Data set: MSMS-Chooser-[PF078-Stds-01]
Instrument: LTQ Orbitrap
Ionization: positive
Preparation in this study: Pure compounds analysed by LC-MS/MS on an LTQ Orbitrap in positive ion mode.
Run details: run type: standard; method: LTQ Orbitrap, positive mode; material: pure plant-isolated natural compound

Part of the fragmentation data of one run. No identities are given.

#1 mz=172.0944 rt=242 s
trace (≤ 5 %) at m/z 89.9398,92.0050,107.9503.
minor (5–20 %) at m/z 94.0322,122.0189,125.9607,130.9662,150.0139.
major (20–50 %) at m/z 148.9767.
dominant (> 50 %) at m/z 172.0941.

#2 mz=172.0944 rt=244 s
trace (≤ 5 %) at m/z 95.8883,132.0032.
minor (5–20 %) at m/z 89.9400,94.0322,107.9503,122.0189,130.9661,150.0137.
major (20–50 %) at m/z 148.9769.
dominant (> 50 %) at m/z 172.0941.

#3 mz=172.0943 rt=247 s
trace (≤ 5 %) at m/z 125.9608,128.9504.
minor (5–20 %) at m/z 89.9403,94.0322,107.9501,122.0189,130.9662.
major (20–50 %) at m/z 148.9769,150.0140.
dominant (> 50 %) at m/z 172.0939.

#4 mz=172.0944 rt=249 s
trace (≤ 5 %) at m/z 107.9500,125.9602,132.0033.
minor (5–20 %) at m/z 89.9400,94.0321,122.0190,130.9664,148.9766,150.0141.
dominant (> 50 %) at m/z 172.0939.

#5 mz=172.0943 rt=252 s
trace (≤ 5 %) at m/z 84.9599,99.0036,107.9503.
minor (5–20 %) at m/z 89.9403,94.0321,122.0192,130.9662,148.9770,150.0142.
dominant (> 50 %) at m/z 172.0941.

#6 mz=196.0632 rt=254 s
minor (5–20 %) at m/z 72.9376,79.0217,100.0757,131.9506,136.9349.
major (20–50 %) at m/z 61.0112,90.9477,118.9249.
dominant (> 50 %) at m/z 164.0419,196.0634.

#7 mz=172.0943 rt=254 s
trace (≤ 5 %) at m/z 85.0392,128.9509.
minor (5–20 %) at m/z 89.9401,94.0324,107.9502,122.0190,130.9660,148.9768,150.0140.
dominant (> 50 %) at m/z 172.0940.

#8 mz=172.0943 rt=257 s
trace (≤ 5 %) at m/z 89.9398,92.0041,99.0033.
minor (5–20 %) at m/z 94.0323,107.9504,122.0190,130.9663,148.9768,150.0141.
dominant (> 50 %) at m/z 172.0940.

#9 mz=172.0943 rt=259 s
trace (≤ 5 %) at m/z 89.9400,128.9503.
minor (5–20 %) at m/z 84.9597,94.0320,122.0188,130.9657,148.9763,150.0136.
dominant (> 50 %) at m/z 172.0939.

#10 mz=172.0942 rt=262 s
trace (≤ 5 %) at m/z 84.9598,89.9400,125.9614.
minor (5–20 %) at m/z 94.0321,122.0189,130.9661,148.9768,150.0140.
dominant (> 50 %) at m/z 172.0939.

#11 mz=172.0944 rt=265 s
trace (≤ 5 %) at m/z 89.9401,107.9505,125.9614,130.9662,132.0033.
minor (5–20 %) at m/z 94.0325,122.0191,150.0139.
major (20–50 %) at m/z 148.9768.
dominant (> 50 %) at m/z 172.0941.

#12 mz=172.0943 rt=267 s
trace (≤ 5 %) at m/z 84.9601,89.9401,107.9500,130.9660,148.9872.
minor (5–20 %) at m/z 94.0320,122.0188,148.9771.
major (20–50 %) at m/z 150.0141.
dominant (> 50 %) at m/z 172.0939.

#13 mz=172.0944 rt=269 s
trace (≤ 5 %) at m/z 84.9598,89.9396,92.0105,125.9605,132.0039.
minor (5–20 %) at m/z 94.0322,122.0187,148.9769,150.0141.
dominant (> 50 %) at m/z 172.0940.

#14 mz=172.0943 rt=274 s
trace (≤ 5 %) at m/z 92.0103,94.0375,128.9504.
minor (5–20 %) at m/z 89.9399,94.0324,122.0190,130.9661,148.9763,150.0145.
dominant (> 50 %) at m/z 172.0941.

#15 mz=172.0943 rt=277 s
trace (≤ 5 %) at m/z 89.9400,124.8297,128.9498,146.9607.
minor (5–20 %) at m/z 94.0323,122.0189,130.9659,148.9771,150.0140.
dominant (> 50 %) at m/z 172.0939.

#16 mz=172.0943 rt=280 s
trace (≤ 5 %) at m/z 84.9603,92.0042,99.0035.
minor (5–20 %) at m/z 89.9401,94.0322,122.0190,130.9660,148.9769.
major (20–50 %) at m/z 150.0140.
dominant (> 50 %) at m/z 172.0941.

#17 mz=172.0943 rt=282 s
trace (≤ 5 %) at m/z 53.0166,55.9648,84.9594,92.0044,130.9311.
minor (5–20 %) at m/z 94.0324,122.0189,148.9766,150.0141.
dominant (> 50 %) at m/z 172.0941.

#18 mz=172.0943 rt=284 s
trace (≤ 5 %) at m/z 67.9376,89.9401,107.9506,128.9506.
minor (5–20 %) at m/z 94.0322,122.0189,130.9664,148.9768,150.0139.
dominant (> 50 %) at m/z 172.0941.

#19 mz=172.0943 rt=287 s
trace (≤ 5 %) at m/z 89.9399,107.9498,130.9664,147.0185,148.9259.
minor (5–20 %) at m/z 94.0324,122.0188,148.9769,150.0138.
dominant (> 50 %) at m/z 172.0941.

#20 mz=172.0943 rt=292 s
trace (≤ 5 %) at m/z 82.8844,84.9599,89.9402,99.0036,130.9658.
minor (5–20 %) at m/z 94.0321,122.0190,148.9765,150.0137.
dominant (> 50 %) at m/z 172.0939.

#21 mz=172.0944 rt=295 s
trace (≤ 5 %) at m/z 106.8591,130.9663.
minor (5–20 %) at m/z 94.0319,122.0191,148.9768,150.0134.
dominant (> 50 %) at m/z 172.0941.

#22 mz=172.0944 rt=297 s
trace (≤ 5 %) at m/z 70.0654,84.9597,127.1612,130.9660,146.9125.
minor (5–20 %) at m/z 94.0324,122.0189,148.9767,150.0141.
dominant (> 50 %) at m/z 172.0940.

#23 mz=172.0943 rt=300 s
trace (≤ 5 %) at m/z 57.0701,84.9598,139.9760,148.9770.
minor (5–20 %) at m/z 94.0322,122.0191,150.0139.
dominant (> 50 %) at m/z 172.0940.

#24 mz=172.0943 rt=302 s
trace (≤ 5 %) at m/z 64.9978,89.9402,122.0191,166.0845.
minor (5–20 %) at m/z 94.0324,148.9763,150.0139.
dominant (> 50 %) at m/z 172.0941.

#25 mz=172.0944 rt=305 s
trace (≤ 5 %) at m/z 76.9641,84.9598,89.9404,92.0107,169.8819.
minor (5–20 %) at m/z 94.0322,148.9767,150.0145.
dominant (> 50 %) at m/z 172.0940.

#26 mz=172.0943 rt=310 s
trace (≤ 5 %) at m/z 52.0698,61.0419,122.0193,143.0854.
minor (5–20 %) at m/z 94.0325,148.9770,150.0140.
dominant (> 50 %) at m/z 172.0943.

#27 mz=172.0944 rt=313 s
trace (≤ 5 %) at m/z 83.0262,85.0695,90.9950,128.1331,128.9504.
minor (5–20 %) at m/z 92.0049,94.0324,122.0188,150.0141.
dominant (> 50 %) at m/z 172.0940.

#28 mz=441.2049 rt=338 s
minor (5–20 %) at m/z 311.1313,341.1054,359.1517,377.1594.
major (20–50 %) at m/z 116.9718,331.1197,357.1349,375.1478,441.2047.
dominant (> 50 %) at m/z 418.1888.

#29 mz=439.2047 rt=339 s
trace (≤ 5 %) at m/z 134.0892,422.3541.
minor (5–20 %) at m/z 90.0635,177.1120,398.1798.
major (20–50 %) at m/z 133.0859,240.1518.
dominant (> 50 %) at m/z 89.0600,239.1488,416.1883.

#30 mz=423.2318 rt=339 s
trace (≤ 5 %) at m/z 107.8882,238.8426,328.1244,347.2619,357.0436,401.7341.
minor (5–20 %) at m/z 400.2164.
major (20–50 %) at m/z 377.1999,418.2283.
dominant (> 50 %) at m/z 395.2111.

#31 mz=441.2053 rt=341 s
minor (5–20 %) at m/z 313.1469,341.1055,359.1526,377.1625.
major (20–50 %) at m/z 116.9720,331.1203,357.1362,375.1465,441.2044.
dominant (> 50 %) at m/z 418.1890.

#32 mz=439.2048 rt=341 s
trace (≤ 5 %) at m/z 90.0635,434.2017.
minor (5–20 %) at m/z 240.1523,307.1145,309.1300,398.1806.
major (20–50 %) at m/z 133.0859.
dominant (> 50 %) at m/z 89.0601,239.1490,416.1882.

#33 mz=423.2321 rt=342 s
trace (≤ 5 %) at m/z 73.0291,181.9662.
minor (5–20 %) at m/z 400.2177.
major (20–50 %) at m/z 377.1999,418.2267.
dominant (> 50 %) at m/z 395.2108.

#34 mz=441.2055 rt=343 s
minor (5–20 %) at m/z 297.1141,331.1205,341.1045,359.1495,377.1619.
major (20–50 %) at m/z 116.9718,357.1353,375.1467,441.2029.
dominant (> 50 %) at m/z 418.1886.

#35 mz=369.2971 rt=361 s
trace (≤ 5 %) at m/z 117.9762.
minor (5–20 %) at m/z 296.0443,333.6979.
dominant (> 50 %) at m/z 369.2973.

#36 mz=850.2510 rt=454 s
major (20–50 %) at m/z 167.0556,223.0638,225.0435,359.0285.
dominant (> 50 %) at m/z 73.0473,91.0577,285.0092,299.0619,355.0695,371.1015.

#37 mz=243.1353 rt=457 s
minor (5–20 %) at m/z 120.0554,179.0925,200.0946.
major (20–50 %) at m/z 220.1197,243.1348.
dominant (> 50 %) at m/z 161.0820,202.1085.

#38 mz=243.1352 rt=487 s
minor (5–20 %) at m/z 78.1017,120.0554,125.0959,179.0926,236.2883.
major (20–50 %) at m/z 220.1193,243.1364.
dominant (> 50 %) at m/z 161.0821,202.1084.

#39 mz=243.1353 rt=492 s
trace (≤ 5 %) at m/z 55.9096,97.9232,178.0000,201.2259.
minor (5–20 %) at m/z 120.0554,179.0926.
major (20–50 %) at m/z 220.1190,243.1355.
dominant (> 50 %) at m/z 161.0820,202.1085.

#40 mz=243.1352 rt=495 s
trace (≤ 5 %) at m/z 107.9230.
minor (5–20 %) at m/z 120.0554,179.0922,243.1340.
major (20–50 %) at m/z 220.1194.
dominant (> 50 %) at m/z 161.0821,202.1083.

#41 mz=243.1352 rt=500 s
trace (≤ 5 %) at m/z 84.8889.
minor (5–20 %) at m/z 84.0376,113.8704,120.0553,179.0925,216.1237,243.1344.
major (20–50 %) at m/z 220.1187.
dominant (> 50 %) at m/z 161.0819,202.1084.
